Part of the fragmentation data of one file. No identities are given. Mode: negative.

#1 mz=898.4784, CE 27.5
Peak m/z;abundance %
71.0126;85
71.0837;22
75.0074;100
89.0231;33
113.0233;20
171.1025;39
207.1023;23
209.1177;22
221.1184;30
255.2321;28
256.2368;20
277.2185;32
397.1354;35
898.4887;38

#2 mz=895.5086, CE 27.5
Peak m/z;abundance %
71.0126;45
73.0282;12
75.0074;17
85.0282;24
87.0075;26
99.0077;16
113.0233;12
121.0285;8
131.0344;9
137.0236;11
147.0443;38
148.0515;13
211.1335;17
895.5207;100

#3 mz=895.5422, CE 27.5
Peak m/z;abundance %
71.0126;48
85.0283;14
87.0075;63
89.0232;32
101.0233;29
113.0234;31
161.0449;17
179.0553;15
277.2173;100
291.2335;23
319.2278;17
323.0981;49
341.1086;97
601.3240;26

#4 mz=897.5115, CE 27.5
Peak m/z;abundance %
71.0126;100
75.0075;64
85.0283;16
89.0232;25
101.0233;28
113.0235;16
171.1019;43
207.1020;17
221.1179;72
239.1287;39
255.2328;59
277.2173;43
397.1353;61
415.1460;13

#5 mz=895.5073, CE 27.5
Peak m/z;abundance %
71.0126;15
101.0233;10
111.0806;13
125.0961;10
191.1435;11
197.1176;56
209.1179;23
211.1338;18
245.1909;21
253.0926;36
289.1811;88
291.1967;42
307.1916;87
309.2072;100

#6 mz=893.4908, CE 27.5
Peak m/z;abundance %
71.0126;29
73.0282;8
75.0075;13
83.0125;3
85.0283;25
87.0075;9
89.0231;3
95.0128;4
99.0076;14
101.0233;4
113.0234;11
131.0339;8
143.0341;6
893.4916;100

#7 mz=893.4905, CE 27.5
Peak m/z;abundance %
71.0125;34
73.0282;10
75.0075;17
83.0126;4
85.0282;28
87.0075;16
99.0076;17
101.0232;5
113.0234;11
131.0339;8
143.0340;5
147.0442;4
437.3419;6
893.4945;100

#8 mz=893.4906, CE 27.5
Peak m/z;abundance %
71.0125;4
101.0233;3
109.0650;7
185.1173;3
191.1435;3
197.1173;4
209.1177;9
245.1911;8
253.0932;10
289.1811;100
290.1846;11
293.2134;10
307.1916;31
309.2070;6

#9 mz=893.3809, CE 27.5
Peak m/z;abundance %
109.0284;15
135.0441;40
147.0442;33
159.0443;13
173.0600;21
201.0553;13
209.1177;22
216.0782;14
297.1495;44
301.1081;96
323.1652;24
341.1761;39
849.3915;20
893.3814;100

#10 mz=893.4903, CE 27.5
Peak m/z;abundance %
71.0125;31
73.0282;9
75.0075;15
83.0126;4
85.0282;24
87.0075;10
87.0438;3
89.0231;4
99.0076;15
113.0233;10
131.0339;7
143.0340;5
437.3420;4
893.4907;100

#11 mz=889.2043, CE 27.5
Peak m/z;abundance %
91.0541;9
108.0205;11
119.0492;31
152.0107;16
163.0392;15
189.0189;10
207.0291;14
271.0248;18
285.0403;10
300.0278;25
313.0354;43
328.0589;15
343.0822;100
447.1151;18

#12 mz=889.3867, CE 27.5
Peak m/z;abundance %
147.0442;38
159.0443;14
173.0599;24
187.0392;12
201.0556;15
216.0786;19
223.1331;11
297.1496;44
315.1591;13
323.1650;29
341.1759;50
845.3843;29
871.3741;16
889.3846;100
